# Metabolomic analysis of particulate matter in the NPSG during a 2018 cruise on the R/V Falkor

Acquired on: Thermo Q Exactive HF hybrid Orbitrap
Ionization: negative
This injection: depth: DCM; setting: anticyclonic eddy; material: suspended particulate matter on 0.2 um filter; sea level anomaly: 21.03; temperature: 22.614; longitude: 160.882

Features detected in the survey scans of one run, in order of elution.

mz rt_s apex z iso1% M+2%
144.056 290 1.1e5 - - -
199.134 291 1.5e5 - - -
61.005 291 1.2e5 - - -
229.072 291 1.1e5 - - -
249.098 291 9.8e4 - - -
199.061 292 9.0e4 - - -
132.056 293 6.8e5 - - -
91.029 293 5.8e5 - - -
60.967 293 5.5e5 - - -
130.040 293 3.1e5 - - -
131.035 293 2.2e5 - - -
61.009 293 1.4e5 - - -
72.008 293 1.1e5 - - -
148.051 294 3.5e5 - - -
133.051 294 2.4e5 - - -
136.076 294 2.3e5 - - -
114.019 294 1.9e5 - - -
117.055 294 1.8e5 - - -
111.019 294 1.7e5 - - -
186.078 294 1.6e5 - - -
100.039 294 1.5e5 - - -
162.066 294 1.3e5 - - -
156.942 294 1.2e5 - - -
222.970 294 1.1e5 - - -
293.125 294 1.1e5 - - -
336.328 294 1.0e5 - - -
203.056 294 9.6e4 - - -
63.999 295 1.4e5 - - -
114.935 296 6.2e5 - - -
136.051 296 2.3e5 - - -
65.013 296 2.1e5 - - -
111.055 296 1.9e5 - - -
231.123 296 1.2e5 - - -
138.019 296 1.1e5 - - -
260.122 296 1.0e5 - - -
93.008 296 8.9e4 - - -
205.108 298 1.4e5 - - -
345.156 298 1.4e5 - - -
61.027 298 2.7e5 - - -
249.098 299 1.1e5 - - -
